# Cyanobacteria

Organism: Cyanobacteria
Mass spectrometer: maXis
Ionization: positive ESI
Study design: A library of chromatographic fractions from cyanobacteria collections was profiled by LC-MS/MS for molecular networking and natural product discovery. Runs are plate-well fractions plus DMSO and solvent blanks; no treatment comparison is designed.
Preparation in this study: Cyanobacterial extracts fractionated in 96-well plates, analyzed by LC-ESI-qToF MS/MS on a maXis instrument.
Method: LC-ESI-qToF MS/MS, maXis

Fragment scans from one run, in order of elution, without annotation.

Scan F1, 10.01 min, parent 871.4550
226.9463,7 313.2720,5 314.2688,4 315.1902,4 353.2650,7 362.9194,4 373.2344,4 389.2333,5 547.4027,5 579.2720,4 583.2441,5 584.2521,5 587.4572,6 609.4471,7 611.4628,31 612.4652,15 613.4752,9 615.2349,5 627.4589,23 628.4567,12 715.3710,6 733.3836,4 755.3973,10 795.4240,5 796.4315,7 801.5427,7 835.4649,10 836.4749,5 837.4781,100 838.4799,41 839.4769,12 851.4730,5 853.4714,29 854.4729,11 855.4863,9 869.4564,8

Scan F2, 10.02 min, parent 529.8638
161.1210,39 191.0271,34 199.9996,37 200.9521,37 226.9484,39 298.1725,35 320.2086,58 358.2741,42 380.2886,47 393.2216,43 395.2332,38 395.7276,48 422.8864,49 437.1760,36 451.7834,38 485.9346,33 488.1222,42 500.3174,42 501.1726,37 505.8400,42 521.3672,100 521.8755,42 522.8672,53 527.8310,36

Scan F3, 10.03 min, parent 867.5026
133.1018,8 135.1141,8 230.9976,15 299.2286,8 307.1305,8 313.2706,31 323.0486,12 331.1680,8 360.8784,8 373.2331,14 407.2903,9 507.3609,9 519.3534,10 584.2596,9 602.4258,9 609.4462,13 610.4499,13 611.4651,100 612.4641,24 613.4979,8 615.2436,9 627.4519,25 628.4600,12 715.3602,11 715.3953,9 716.3849,8 756.4375,8 795.4330,10 801.5581,21 835.4709,10 837.4781,57 838.4797,23 853.4702,25 863.4981,8 864.4946,9 865.4799,9

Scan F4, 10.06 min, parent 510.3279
133.0444,4 135.0989,4 142.1824,5 166.0907,5 177.1125,7 210.1156,9 232.1262,8 276.1606,4 298.9222,5 301.1737,5 373.1761,6 373.2072,16 377.2283,5 402.2844,5 426.1715,5 431.2242,5 439.1524,6 441.3352,4 442.8735,6 449.1768,5 464.2090,5 488.7933,7 489.2794,5 499.3491,14 499.8600,12 500.3664,5 507.3628,8 507.8707,7 508.3738,7 508.5793,100

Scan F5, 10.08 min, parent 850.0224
145.0688,10 146.9784,9 158.9600,10 165.0969,11 226.9514,20 230.9917,20 232.0232,11 233.1646,9 240.2415,11 262.9942,10 269.9900,10 288.9104,9 315.1934,38 316.1962,11 330.2450,9 331.2223,11 353.2656,21 353.8196,9 371.2195,12 372.2168,11 389.2198,16 507.4036,13 523.5958,12 527.2092,10 566.8818,10 609.4461,64 610.4590,15 627.4611,100 628.4617,20 636.4215,12 651.4619,21 807.9948,12 813.4871,13 814.4642,12 835.4622,52 836.4639,30

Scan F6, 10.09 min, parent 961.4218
148.9269,20 226.9521,10 232.8578,8 232.9447,11 301.2014,11 317.8481,8 345.0225,35 355.1914,7 467.5387,8 522.5927,10 534.2540,15 583.2527,12 584.2398,9 625.2600,8 637.2147,7 645.4489,8 759.4956,8 767.3632,26 847.4330,21 868.1294,7 872.7041,8 889.5787,8 893.4806,10 894.4597,8 895.4524,8 915.4462,100 916.1271,9 916.4501,86 917.4482,17 917.4675,17 918.4789,10 957.9968,17 958.5469,8 958.6398,13 958.9919,9 959.5892,7

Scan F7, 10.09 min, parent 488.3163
116.0517,63 199.1251,62 221.1419,55 254.1351,56 366.3403,63 451.8005,52 477.3321,42 485.3586,66 485.4040,48 485.8485,52 486.3608,100 486.4957,28

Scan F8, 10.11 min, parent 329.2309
111.0841,11 135.1165,11 140.1133,9 146.8339,9 158.9682,11 161.1161,9 184.9632,9 191.0327,15 215.2090,11 243.8867,11 254.8593,12 261.9109,9 263.1269,9 267.2694,10 267.2922,12 268.2664,10 279.3454,15 285.2774,34 286.2853,100 287.1304,10 287.2775,16 288.1330,10 289.1678,10 295.9086,11 303.2922,23 304.2903,8 310.2783,10 314.0378,10 327.1768,15 327.2256,7

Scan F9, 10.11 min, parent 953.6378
158.9757,59 198.9708,59 210.1148,70 220.9407,66 226.9546,70 273.1852,66 303.1670,64 315.2241,91 329.2430,55 411.5033,61 437.2472,70 441.1767,59 457.0963,69 466.2014,58 466.5410,67 494.5776,86 507.3636,67 519.1512,70 545.1614,62 551.2480,67 572.5502,59 593.2766,100 634.2697,62 639.2573,59 641.2316,80 686.1456,56 687.3140,69 713.3124,97 726.2900,56 816.5986,75 907.8683,87 947.6014,56 949.5972,59 951.2936,58 951.5665,66 951.6559,69

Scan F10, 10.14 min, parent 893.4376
226.9504,11 270.9861,39 329.0240,23 457.1198,12 459.0546,15 511.1177,14 576.2641,13 577.2650,12 583.2534,88 584.2570,22 593.2388,11 611.2488,16 612.2557,13 627.4591,12 655.2639,15 667.4446,12 725.3520,16 766.3884,15 767.3624,100 768.3617,35 769.3677,18 796.4064,15 798.3931,11 807.3949,35 808.3931,15 809.4007,11 835.4230,14 847.4230,33 848.4225,28 849.4146,11 875.4557,60 876.4576,47 877.4607,17 888.5691,10 889.5674,38 890.5570,28

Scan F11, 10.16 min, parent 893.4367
125.9353,10 270.9870,27 286.9793,11 511.1249,13 517.2531,10 576.2650,15 583.2528,68 584.2549,21 585.2476,14 593.2339,12 611.2502,12 627.4659,18 628.4713,12 655.2691,15 668.4532,11 674.2548,14 697.3109,16 765.3768,16 766.3895,19 767.3625,100 768.3651,51 769.3651,17 795.3903,13 807.3946,44 808.3804,15 809.3867,11 827.5504,12 847.4248,43 848.4202,10 875.4524,49 876.4602,33 877.4676,17 888.5665,14 889.5575,31 890.5571,39 891.4980,13

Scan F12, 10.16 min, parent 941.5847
115.0590,32 127.0367,24 226.9477,39 263.1496,23 313.2834,30 339.2918,28 347.0313,25 347.0980,31 405.2688,23 430.9244,24 466.2338,24 466.5327,37 491.1974,30 501.6503,23 519.3466,23 519.3875,38 521.3762,24 522.5991,100 523.5927,26 559.1323,23 585.2899,24 596.5298,23 659.3618,48 660.3610,27 666.2604,23 685.3791,83 686.3804,23 688.4056,29 775.5367,50 776.5447,28 779.5775,33 875.4575,39 876.4526,23 877.4814,33 886.6494,24 939.6182,33

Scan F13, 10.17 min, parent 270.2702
128.9644,69 158.9658,52 193.0990,55 212.1743,62 223.2070,100 226.1010,51 232.0205,47 243.8372,46 252.2701,57 254.8563,60 255.0088,46

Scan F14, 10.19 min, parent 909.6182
197.0103,39 226.9514,81 231.0270,36 305.0762,45 315.1641,45 316.0835,36 380.2696,41 430.9049,36 435.1603,37 474.2210,39 489.4297,40 492.2565,35 493.1887,37 494.5674,47 495.5674,65 518.0815,35 530.0748,36 556.8752,42 557.2018,48 575.2684,57 593.2648,35 597.2510,49 616.2329,39 623.4930,42 628.0690,37 633.2290,42 663.3214,39 665.4332,36 741.3174,40 775.5340,74 822.6564,39 825.7479,42 869.1508,43 905.5589,73 906.4298,64 906.5560,100

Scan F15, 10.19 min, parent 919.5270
178.9012,25 226.9501,23 226.9787,23 243.9534,27 299.1980,22 313.2725,33 328.3202,27 445.1114,28 478.1519,22 478.2955,22 486.2555,24 493.2418,32 503.2479,60 503.2965,23 505.2419,36 562.2079,24 565.2790,25 566.0060,23 583.2681,38 591.2651,38 591.4667,23 592.2574,23 593.2608,43 622.2461,28 647.2844,26 661.3829,31 677.3034,100 678.3116,48 789.5628,31 789.9931,38 790.9902,28 792.3571,22 915.5759,35 916.7094,27 917.5308,36 917.7070,34

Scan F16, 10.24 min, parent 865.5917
90.9797,36 175.8498,29 234.9827,29 288.9275,59 301.2326,32 337.1755,28 362.9272,32 403.8031,28 439.1595,30 511.1096,29 543.1415,32 571.4722,32 579.2783,28 580.7949,34 583.2466,100 593.2618,30 611.4676,59 613.3207,29 621.2630,28 641.4179,28 669.9485,28 687.5225,30 726.5194,29 739.3077,28 739.3564,28 769.3797,32 773.9525,30 795.4328,35 796.6318,39 801.5460,34 832.5936,38 843.0306,29 853.4720,60 862.6780,28 862.8184,30 863.4911,43

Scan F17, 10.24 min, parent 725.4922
130.0901,42 145.0472,29 183.0676,23 185.0362,32 197.2281,27 208.2636,32 226.9518,24 252.8770,34 285.2393,51 291.1648,30 294.9334,25 312.2975,26 353.2060,23 369.2874,27 389.2139,25 420.7976,27 446.3466,29 469.2726,78 470.2804,35 497.3029,25 498.4183,24 510.7361,32 531.5557,30 548.5420,24 564.5906,28 572.6310,28 639.8605,24 643.7698,26 655.4833,27 685.4370,96 685.5010,38 686.4366,100 687.4426,40 688.4467,33 711.5932,48 722.7697,29

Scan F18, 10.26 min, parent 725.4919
97.0232,17 114.0703,16 144.0302,16 184.8900,26 201.0764,15 208.2024,39 211.2062,31 226.9546,14 243.0822,20 252.8788,31 285.2362,15 447.2833,27 447.3479,17 456.8152,15 469.2763,53 471.2899,19 484.1111,16 497.3092,30 498.3008,16 499.3251,17 507.3320,16 524.3842,16 524.8320,21 554.3693,18 563.4649,18 582.6580,16 592.8690,14 608.4796,18 618.7349,17 619.3988,17 629.4709,15 653.4158,17 685.4338,100 686.4307,46 689.4548,15 710.5858,17

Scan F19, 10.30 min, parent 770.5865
115.8760,16 158.9644,26 163.0014,19 191.9224,17 195.9973,15 226.9495,100 231.2115,16 236.1468,19 262.2524,94 277.1275,16 283.1609,19 313.2742,40 328.3236,17 430.9219,19 439.3140,19 479.3015,19 497.3063,40 498.3080,16 498.8968,21 514.9509,15 517.1983,16 519.2920,34 556.3772,16 566.8849,28 572.5417,17 590.5479,23 591.5586,23 634.8823,22 639.7304,15 650.4785,16 752.5938,62 753.6019,23 754.5856,20 767.6935,17 768.0941,16 768.5244,25

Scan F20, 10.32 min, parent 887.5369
163.0574,7 226.9493,15 327.0159,7 335.2560,7 459.2242,21 466.5323,8 467.5323,10 473.2316,19 474.2368,9 487.2503,17 488.2304,8 494.5567,9 515.2404,48 516.2507,19 517.2427,11 543.2365,7 547.2717,21 575.2636,100 576.2694,31 577.2759,11 583.2571,10 584.2548,7 593.2836,10 594.2482,7 611.2501,21 612.2455,20 697.3206,8 725.5181,7 821.5772,8 822.5941,7 847.4114,14 869.5489,14 870.5463,9 873.5107,7 875.4655,9 885.5508,14

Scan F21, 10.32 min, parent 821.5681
158.9659,63 190.9998,91 209.0832,72 226.8738,70 226.9646,100 227.9694,78 239.2372,61 245.1661,83 261.2125,69 277.1276,73 285.2516,66 288.9176,72 314.2778,91 349.2447,64 350.2163,63 353.1951,70 353.3036,75 412.1418,63 442.8928,69 472.2293,61 494.3742,61 500.9727,77 519.2376,63 519.3601,72 522.5969,81 531.4506,64 540.2912,64 550.8371,63 591.4881,75 593.4611,70 678.5132,64 685.4318,64 695.4217,70 727.4979,66 744.5946,64 818.5683,73

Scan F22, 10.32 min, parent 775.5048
93.0725,32 97.0292,43 171.0710,38 203.0459,32 209.1091,36 227.9574,42 262.2495,100 263.2557,32 279.1992,39 303.0424,36 304.2629,30 305.1423,32 310.3276,47 313.2775,58 326.2281,30 336.2591,38 352.8847,30 371.1682,37 386.3059,30 439.1557,34 456.8412,43 497.3098,87 498.1788,52 498.3146,48 499.3123,36 508.5797,30 516.4113,30 519.2821,48 522.6017,38 523.5949,30 560.5357,38 591.5424,37 676.7567,40 756.6008,31 757.5886,36 771.5159,33

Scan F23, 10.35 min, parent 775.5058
118.1223,16 220.9319,19 237.8138,24 239.2433,22 243.0887,18 262.2453,19 303.1567,17 309.0386,17 313.2687,16 401.1400,17 430.9479,21 447.8917,17 453.4313,16 474.3772,16 492.8928,21 495.2935,26 497.3083,100 499.3346,17 503.9309,19 517.4521,16 518.3582,19 519.2921,19 520.3015,16 523.6024,19 541.2186,20 547.3204,22 564.8135,18 592.6031,24 596.2526,19 601.1815,16 609.5609,17 657.4525,20 662.8787,19 743.8345,23 753.6109,17 772.8516,19

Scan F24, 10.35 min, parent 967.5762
148.9245,14 176.1985,9 226.1398,9 301.0843,10 339.3027,8 355.9312,8 404.0315,9 433.3313,9 449.8991,10 457.8373,9 494.5667,100 495.3051,92 495.5651,33 496.3005,40 496.3856,9 496.5723,12 503.2520,10 504.2515,13 506.2571,10 533.8946,8 535.2720,8 575.4882,9 585.2452,8 601.2662,8 634.8667,9 641.1866,9 653.3148,10 657.2841,9 725.5233,11 844.4711,10 906.2682,8 917.4679,13 918.4645,11 963.5876,14 964.4673,11 964.6491,9

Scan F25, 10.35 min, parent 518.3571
132.0043,26 133.0262,24 219.1309,24 220.0777,22 226.9484,19 243.9273,24 243.9480,20 249.0649,20 250.0711,25 270.3092,23 275.2091,25 282.9166,23 305.1312,46 314.2567,21 314.7403,21 344.6954,23 346.4271,25 361.1913,85 362.1902,19 390.9244,26 411.3824,26 417.2483,18 418.2621,20 442.6959,25 465.6517,25 473.3107,100 474.3241,38 475.3314,38 477.2993,23 478.9837,25 483.3062,25 489.8351,23 497.3440,21 515.3502,60 515.4127,23 516.3591,33

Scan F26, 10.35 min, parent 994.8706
152.0803,9 198.9540,9 306.0505,9 329.2334,8 330.3141,9 333.1964,8 337.0991,8 346.1011,8 363.0830,9 417.2552,9 419.0807,8 445.3593,9 465.2278,9 497.2975,12 522.5957,100 523.5962,45 524.5941,18 546.2173,9 601.1570,9 623.2447,8 624.3334,10 629.2420,10 632.0162,8 639.2330,8 639.2878,10 643.2498,9 647.4669,8 673.1576,8 694.1518,9 725.5237,19 727.5321,8 753.4360,9 767.3610,9 787.0546,8 943.4949,8 992.5833,8

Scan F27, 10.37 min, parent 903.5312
226.9508,32 473.2249,18 505.2146,18 515.2394,18 516.2488,32 520.2448,39 521.2473,22 522.2490,31 531.2297,33 533.2648,18 538.2545,19 547.2685,22 559.2249,26 566.8824,22 575.2648,95 576.2628,51 591.2510,50 593.2617,26 606.2814,36 607.2468,24 609.2734,26 635.2866,19 660.2933,22 661.2993,95 662.3022,61 663.3111,19 703.3435,18 825.4989,23 826.5331,24 844.5333,22 853.5481,19 884.5322,19 885.5552,29 886.5566,23 888.5776,24 901.5497,100

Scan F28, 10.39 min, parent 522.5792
112.0491,25 211.2039,17 226.9518,19 231.1963,18 239.2308,27 252.8758,25 262.0430,27 270.3144,100 271.3185,33 274.1763,19 297.8497,19 368.0378,27 385.8872,20 388.8528,43 420.9773,18 431.3568,19 441.1139,23 452.3720,21 455.9649,22 457.0749,19 474.3291,19 477.9994,21 488.3424,21 501.1907,23 505.3838,17 506.6509,24 519.3234,28 519.4686,22 520.4570,18 520.5849,46 520.7213,18

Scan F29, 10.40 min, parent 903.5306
158.9693,26 226.9523,30 288.9207,33 362.9310,44 459.2094,27 461.2192,26 462.2386,48 492.2455,33 515.2457,26 516.2471,25 520.2457,34 531.2436,25 547.2729,44 548.2691,29 567.2567,27 575.2632,100 576.2625,50 577.2654,25 591.2595,34 592.2657,33 606.2834,37 607.2555,34 622.2583,25 625.2590,27 631.3468,24 634.8794,33 661.3045,72 662.3038,64 663.2972,42 851.4938,25 853.5506,30 885.5377,38 886.5532,38 887.5523,27 889.5611,25 901.5464,91

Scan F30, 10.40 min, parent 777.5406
111.0484,6 118.1259,6 147.1162,5 184.8847,6 200.9514,7 203.0535,8 261.2477,7 261.7434,6 261.9141,6 275.2650,6 285.2334,8 307.1482,6 313.2722,5 338.2034,6 345.0167,6 412.8530,6 428.2741,6 457.3218,8 472.9386,7 474.3898,6 475.4222,6 497.3093,23 519.2872,13 520.1902,6 520.2946,11 522.5945,18 578.8340,6 596.7626,6 645.5837,6 708.4465,6 715.4092,5 722.4969,6 770.0480,5 773.3436,6 773.6868,6 775.5342,100

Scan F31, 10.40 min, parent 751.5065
97.0978,32 127.0365,24 177.1138,27 185.0444,25 211.2097,32 221.1064,25 223.0195,30 226.9475,46 259.2043,57 260.2128,25 265.2507,28 277.1745,26 314.2793,26 334.2447,29 447.2892,56 457.2324,35 467.7885,28 469.2755,40 469.3698,32 470.2790,63 507.4088,28 508.4113,25 523.3219,66 539.3582,25 576.4432,28 586.8024,26 589.4965,37 599.2986,24 709.3794,100 710.3842,88 711.3868,36 712.3895,27 748.0688,39 748.5547,24 749.1635,28 749.5159,46

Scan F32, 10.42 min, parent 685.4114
160.1348,84 215.1067,69 217.1668,88 375.1244,73 388.8567,69 413.2696,80 414.2899,82 467.5388,77 493.8605,82 495.5828,71 550.7385,73 553.8071,86 557.3587,78 597.8083,100 617.4664,84 621.4019,67 621.5012,94 651.4229,80 664.5755,69 665.1144,78 682.3393,82 683.4253,57

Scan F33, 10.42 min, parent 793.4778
217.1580,6 236.1467,6 239.2388,6 259.0838,6 290.3027,6 298.9275,7 313.2867,11 320.8574,6 357.1750,7 362.9575,6 379.3073,6 388.8409,6 469.2644,13 470.2957,6 474.3681,7 483.2182,6 497.3056,14 498.3030,8 534.2575,8 537.3089,6 566.4888,6 591.8228,6 662.5040,11 695.3893,8 711.3558,6 725.5153,100 725.7910,6 725.9679,6 726.5150,42 727.2049,6 727.5227,14 747.4834,8 748.5145,8 789.5536,8 790.5647,9 791.5153,23

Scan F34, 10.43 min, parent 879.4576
137.1323,9 158.9656,8 226.9468,9 249.2877,11 260.1293,8 287.9741,8 313.2797,7 320.8680,12 356.8289,9 360.8975,8 451.2507,7 451.3767,100 452.3748,45 453.3816,14 459.2051,9 494.5577,9 533.2485,8 549.3969,9 552.1407,9 575.0103,8 583.2596,35 584.2543,8 585.2568,10 586.2552,7 615.4788,8 629.4661,8 651.4534,9 702.8786,8 724.3652,8 835.4882,10 841.4805,9 875.4468,33 875.6703,10 876.4491,24 877.4763,38 877.6422,10

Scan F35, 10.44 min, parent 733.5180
146.1233,71 200.9495,51 221.1124,54 226.9565,91 229.2153,52 265.2525,59 285.2448,49 286.2508,77 293.2712,49 325.2006,52 329.2405,52 340.2933,56 405.3969,57 409.0561,56 430.9088,100 448.2497,58 449.2659,51 463.0737,52 495.2641,51 495.5838,49 498.8987,51 503.3188,59 507.3990,70 509.4148,57 549.4690,56 550.4913,52 571.2936,54 572.8647,52 582.4279,57 604.7297,49 697.4068,80 698.4006,73 712.6384,54 717.5300,53 730.4642,53 731.4383,52

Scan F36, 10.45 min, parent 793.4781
171.8555,9 179.1009,10 227.1886,10 228.9622,12 229.1460,9 235.1324,10 252.8677,11 298.9191,10 307.1727,9 313.1777,10 313.2601,11 320.8625,8 363.7090,10 397.7663,8 441.2437,10 461.7725,9 467.3712,9 469.2801,22 477.4122,8 495.5565,9 497.3056,22 498.3049,12 502.2521,8 587.0437,9 592.8156,9 624.4476,8 660.8302,12 667.6171,9 686.4274,15 725.5177,100 726.5223,64 747.6827,9 749.6761,9 786.9147,8 789.5378,12 790.5607,12

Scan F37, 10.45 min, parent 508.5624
203.1820,47 226.9457,53 256.3114,57 257.3092,64 266.2454,47 266.2876,47 288.9310,54 306.9010,100 329.6704,47 331.1756,51 410.4905,48 455.7441,57 469.7970,46 471.7837,46 478.3826,51 492.5545,63 505.3497,43 506.3107,59

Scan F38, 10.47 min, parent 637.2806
70.9244,8 135.1189,8 158.9673,15 192.1873,8 223.1179,8 226.9510,64 229.9573,8 248.1422,10 265.2104,9 277.2039,9 278.1061,10 294.9287,10 294.9521,11 306.8939,8 362.7759,11 362.8821,12 362.9265,100 363.9307,16 430.9105,68 432.8633,9 434.8617,11 456.8669,8 477.2238,11 488.2681,10 498.8931,11 553.3628,9 561.2883,10 577.2642,8 578.2846,26 579.2885,14 606.3758,8 610.0969,8 624.4380,8 633.4142,9 634.4205,28 635.4114,9

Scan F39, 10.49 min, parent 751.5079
185.0418,17 207.1106,11 211.2079,14 229.2144,11 269.1852,11 271.1855,10 285.2433,24 313.2736,18 339.2865,12 413.2657,21 469.2761,100 470.2778,44 488.8708,11 494.5668,19 495.2908,12 497.3106,11 507.4007,15 523.3220,42 524.3230,20 525.3241,14 536.5010,11 622.9019,11 685.4384,21 702.4995,10 709.3808,45 710.3756,46 711.3889,32 711.9583,12 712.3720,16 713.9912,10 744.4100,10 748.5266,18 748.8401,17 749.5043,13 749.5626,12 749.6180,15

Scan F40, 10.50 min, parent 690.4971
158.9658,24 175.0011,17 226.9531,32 236.1439,15 263.1334,19 313.2728,14 320.8898,15 379.2224,17 393.3840,20 397.2783,19 406.0746,14 419.1989,16 419.3130,19 420.8924,11 433.3106,17 450.8580,16 467.3853,26 495.2776,16 522.0354,14 552.3315,14 560.8280,15 618.1617,18 686.4407,100 686.5881,22 687.4384,78 687.6552,16 688.4492,29 688.5300,16
